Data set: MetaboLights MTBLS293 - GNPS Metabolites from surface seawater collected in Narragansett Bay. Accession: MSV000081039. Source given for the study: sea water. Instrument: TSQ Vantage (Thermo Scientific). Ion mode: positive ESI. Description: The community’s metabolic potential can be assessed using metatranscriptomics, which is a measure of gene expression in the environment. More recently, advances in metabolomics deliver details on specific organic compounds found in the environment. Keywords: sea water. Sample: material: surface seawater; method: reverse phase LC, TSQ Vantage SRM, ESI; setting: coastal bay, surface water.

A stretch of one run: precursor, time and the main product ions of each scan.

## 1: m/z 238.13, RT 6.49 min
w (below 5%): 145.113 214.999 | m (5-20%): 133.060 193.016 | s (20-50%): 178.179 203.219 220.028 | vs (above 50% of base peak): 196.905 221.155

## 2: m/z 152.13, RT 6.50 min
w (below 5%): 107.933 108.955 | m (5-20%): 109.869 110.847 124.026 124.999 134.021 139.936 | vs (above 50% of base peak): 135.009

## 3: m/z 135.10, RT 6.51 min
w (below 5%): 106.967 | s (20-50%): 72.901 | vs (above 50% of base peak): 88.918 116.938

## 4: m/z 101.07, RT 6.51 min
s (20-50%): 74.001 | vs (above 50% of base peak): 58.934 82.914

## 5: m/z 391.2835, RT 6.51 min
w (below 5%): 198.867 274.003 280.292 | m (5-20%): 122.116 168.134 169.033 237.086 256.949 261.288 261.892 278.703 280.979 289.228 320.025 327.115 347.030 348.268 351.733 376.154 | s (20-50%): 150.900 | vs (above 50% of base peak): 149.048 149.922

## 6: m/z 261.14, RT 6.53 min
m (5-20%): 86.008 219.896 243.123 | s (20-50%): 244.089 | vs (above 50% of base peak): 132.004 219.000

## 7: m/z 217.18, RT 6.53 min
w (below 5%): 138.112 152.893 181.015 201.158 | m (5-20%): 72.994 84.057 95.001 99.002 110.916 161.078 189.017 200.108 208.197 | s (20-50%): 127.019 170.825 173.126 174.890 175.901 185.130 | vs (above 50% of base peak): 154.950 199.097

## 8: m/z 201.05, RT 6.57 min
w (below 5%): 149.889 151.027 185.909 | m (5-20%): 94.985 110.986 114.055 137.151 155.013 156.107 159.081 165.128 183.947 | s (20-50%): 128.967 | vs (above 50% of base peak): 159.973 183.083

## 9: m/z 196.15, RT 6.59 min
w (below 5%): 151.092 175.065 | m (5-20%): 154.032 178.189 | s (20-50%): 154.880 161.054 | vs (above 50% of base peak): 179.061

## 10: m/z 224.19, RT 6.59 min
m (5-20%): 177.150 181.804 206.024 207.088 | s (20-50%): 164.970 177.998 | vs (above 50% of base peak): 179.023 183.035

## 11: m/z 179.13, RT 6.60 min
w (below 5%): 97.869 120.103 150.839 | m (5-20%): 88.935 96.080 115.076 123.067 137.130 142.077 152.187 162.081 163.004 | s (20-50%): 97.039 103.082 121.055 138.084 169.928 | vs (above 50% of base peak): 117.096 161.101

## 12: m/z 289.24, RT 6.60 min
m (5-20%): 143.162 159.054 163.008 172.154 174.808 194.944 219.078 224.841 229.028 245.184 252.862 | s (20-50%): 145.032 200.054 231.101 242.914 248.946 280.219 | vs (above 50% of base peak): 247.902 265.983 271.059

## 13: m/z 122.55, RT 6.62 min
m (5-20%): 53.957 78.917 | s (20-50%): 58.986 81.867 86.014 103.872 105.956 | vs (above 50% of base peak): 80.988 88.014 95.037 101.987

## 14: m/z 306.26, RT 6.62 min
w (below 5%): 252.931 265.026 288.274 | m (5-20%): 145.026 269.183 269.819 | vs (above 50% of base peak): 288.915

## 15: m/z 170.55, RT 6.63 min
w (below 5%): 126.085 | m (5-20%): 71.960 152.076 153.043 | vs (above 50% of base peak): 88.913

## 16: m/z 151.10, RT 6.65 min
m (5-20%): 106.974 122.993 | s (20-50%): 109.906 129.956 | vs (above 50% of base peak): 88.889 133.023

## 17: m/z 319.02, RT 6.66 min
w (below 5%): 237.917 | m (5-20%): 157.197 163.077 205.056 235.284 242.282 259.128 260.034 266.224 274.864 277.023 280.892 287.042 309.750 | s (20-50%): 217.065 228.911 272.881 | vs (above 50% of base peak): 278.203 301.132 302.039

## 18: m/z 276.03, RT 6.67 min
m (5-20%): 142.148 152.175 216.097 217.042 230.908 231.997 233.085 233.975 240.084 257.960 267.734 | s (20-50%): 229.959 | vs (above 50% of base peak): 234.913

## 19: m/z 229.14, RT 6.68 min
w (below 5%): 154.970 | m (5-20%): 81.028 123.044 146.892 151.036 182.907 186.911 | s (20-50%): 129.036 187.908 | vs (above 50% of base peak): 210.999

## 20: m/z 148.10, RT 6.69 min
m (5-20%): 75.040 84.964 86.041 102.033 103.867 107.078 131.009 | s (20-50%): 115.965 121.151 | vs (above 50% of base peak): 130.077 136.074

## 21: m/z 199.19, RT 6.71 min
w (below 5%): 80.899 95.004 106.988 121.143 182.030 | m (5-20%): 82.953 96.988 97.997 108.097 111.063 122.145 157.033 163.100 181.234 | vs (above 50% of base peak): 157.911

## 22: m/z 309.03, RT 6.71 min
w (below 5%): 106.128 282.207 302.953 | m (5-20%): 237.283 242.180 251.277 264.793 | s (20-50%): 286.001 295.369 | vs (above 50% of base peak): 263.056 267.893 290.932

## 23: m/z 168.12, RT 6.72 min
m (5-20%): 109.031 112.125 141.119 147.069 | s (20-50%): 125.971 126.940 149.963 | vs (above 50% of base peak): 150.998

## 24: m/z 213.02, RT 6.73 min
m (5-20%): 81.009 87.996 121.128 131.071 133.091 139.083 153.093 163.131 171.086 177.146 196.181 | s (20-50%): 171.928 194.125 | vs (above 50% of base peak): 166.847 195.071

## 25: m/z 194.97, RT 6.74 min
m (5-20%): 89.006 133.011 138.106 151.197 152.935 177.090 | s (20-50%): 134.980 | vs (above 50% of base peak): 153.927

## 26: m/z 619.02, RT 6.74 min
w (below 5%): 583.083 | m (5-20%): 257.211 341.282 415.055 454.291 489.550 586.450 | s (20-50%): 317.866 327.323 477.279 495.181 496.038 601.261 | vs (above 50% of base peak): 310.376 478.321 499.151 514.059 520.412 529.185 559.382

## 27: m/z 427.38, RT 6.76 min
m (5-20%): 147.046 189.230 301.073 410.126 | s (20-50%): 128.965 | vs (above 50% of base peak): 268.923 287.108

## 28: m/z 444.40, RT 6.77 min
w (below 5%): 203.209 283.961 | m (5-20%): 232.033 308.218 318.832 342.381 352.076 380.176 398.377 402.820 426.032 430.353 435.672 | s (20-50%): 435.155 | vs (above 50% of base peak): 427.142

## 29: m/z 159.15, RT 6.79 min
w (below 5%): 102.964 147.063 | m (5-20%): 64.952 98.898 99.943 106.934 108.988 114.897 116.039 142.096 | s (20-50%): 113.896 138.003 | vs (above 50% of base peak): 96.867 117.956 140.926

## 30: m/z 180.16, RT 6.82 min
m (5-20%): 110.047 112.083 120.965 125.956 165.046 | s (20-50%): 118.052 134.120 134.882 137.162 139.061 152.967 159.142 | vs (above 50% of base peak): 89.988 122.067 138.130 152.179 168.965

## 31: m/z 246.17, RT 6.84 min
m (5-20%): 144.080 169.010 201.019 204.944 206.055 210.989 218.220 246.171 | s (20-50%): 228.056 | vs (above 50% of base peak): 187.059 228.977

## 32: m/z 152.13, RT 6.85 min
w (below 5%): 106.973 | m (5-20%): 88.895 89.916 109.923 111.047 124.118 124.912 130.945 140.059 | s (20-50%): 133.968 | vs (above 50% of base peak): 134.925

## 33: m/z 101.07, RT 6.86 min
m (5-20%): 58.011 71.896 73.017 83.913 | s (20-50%): 73.947 | vs (above 50% of base peak): 83.008

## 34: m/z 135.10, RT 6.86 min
w (below 5%): 106.948 | s (20-50%): 72.887 | vs (above 50% of base peak): 88.903 117.011

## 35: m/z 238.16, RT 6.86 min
w (below 5%): 94.048 | m (5-20%): 86.984 87.955 122.901 149.054 174.073 179.115 185.072 192.086 208.763 | s (20-50%): 194.941 202.794 219.924 | vs (above 50% of base peak): 193.151 196.914 221.060

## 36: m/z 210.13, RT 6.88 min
w (below 5%): 186.944 | m (5-20%): 154.202 192.243 193.989 | s (20-50%): 168.985 | vs (above 50% of base peak): 193.014

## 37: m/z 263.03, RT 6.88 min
m (5-20%): 204.973 216.067 244.056 245.053 | vs (above 50% of base peak): 216.969

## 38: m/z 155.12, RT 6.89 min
w (below 5%): 123.154 | m (5-20%): 93.009 94.932 98.964 111.976 127.023 133.910 138.061 | s (20-50%): 108.898 | vs (above 50% of base peak): 72.881 136.879

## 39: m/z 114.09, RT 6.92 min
w (below 5%): 84.001 | m (5-20%): 68.998 97.047 | s (20-50%): 78.940 | vs (above 50% of base peak): 72.921 95.922

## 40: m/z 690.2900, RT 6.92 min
w (below 5%): 367.047 445.032 644.294 | m (5-20%): 304.058 310.172 346.155 386.362 443.790 460.021 492.780 496.318 530.148 557.176 558.222 573.020 613.195 619.161 622.539 643.407 646.326 673.276 | s (20-50%): 329.154 444.297 541.284 655.164 671.897 | vs (above 50% of base peak): 559.196 672.403

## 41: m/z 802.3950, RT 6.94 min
m (5-20%): 484.289 535.097 624.157 641.484 766.232 772.384 785.890 | s (20-50%): 571.116 667.257 668.250 685.275 767.361 785.197 | vs (above 50% of base peak): 501.243 553.169 602.206 784.343

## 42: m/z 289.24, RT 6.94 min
w (below 5%): 99.108 | m (5-20%): 116.028 145.172 170.998 172.031 183.013 185.214 202.917 220.944 227.227 243.775 246.875 265.989 | s (20-50%): 195.124 231.161 271.149 | vs (above 50% of base peak): 242.960 247.851

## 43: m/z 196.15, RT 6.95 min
w (below 5%): 94.984 123.041 137.099 137.960 149.176 153.035 | m (5-20%): 91.073 121.041 133.066 139.024 150.021 153.900 174.960 | s (20-50%): 178.055 | vs (above 50% of base peak): 154.961 160.961 178.976

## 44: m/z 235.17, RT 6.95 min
w (below 5%): 185.132 | m (5-20%): 188.872 192.975 217.163 218.108 | vs (above 50% of base peak): 179.067 193.869

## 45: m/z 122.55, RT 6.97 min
m (5-20%): 93.868 | s (20-50%): 79.946 80.895 88.052 95.006 106.039 | vs (above 50% of base peak): 103.922 104.898

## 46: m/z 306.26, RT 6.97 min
w (below 5%): 244.843 252.881 287.685 | m (5-20%): 144.911 188.168 217.074 | s (20-50%): 204.962 269.786 288.251 | vs (above 50% of base peak): 289.002

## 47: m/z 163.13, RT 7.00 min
w (below 5%): 145.008 | m (5-20%): 72.960 107.073 119.838 138.862 139.941 | s (20-50%): 90.970 | vs (above 50% of base peak): 120.945

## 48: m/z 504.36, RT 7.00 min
w (below 5%): 424.833 | m (5-20%): 207.124 311.042 353.110 407.781 411.878 442.195 445.028 468.731 487.038 488.750 | s (20-50%): 227.976 346.108 390.886 414.430 429.239 486.485 | vs (above 50% of base peak): 284.216 385.108 459.108 485.968 495.151

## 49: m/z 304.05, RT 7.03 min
w (below 5%): 204.000 236.090 240.972 267.295 286.008 | m (5-20%): 162.057 163.902 185.226 186.852 243.880 257.833 263.927 280.816 | s (20-50%): 286.976 | vs (above 50% of base peak): 262.807

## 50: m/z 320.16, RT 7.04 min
w (below 5%): 223.059 289.810 | m (5-20%): 103.995 132.930 198.022 274.278 279.019 282.007 285.251 301.963 303.156 | s (20-50%): 170.952 | vs (above 50% of base peak): 149.998

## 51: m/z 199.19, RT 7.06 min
w (below 5%): 69.005 93.997 97.024 115.089 178.122 | m (5-20%): 83.005 83.997 98.029 111.051 190.047 | s (20-50%): 181.024 | vs (above 50% of base peak): 157.888
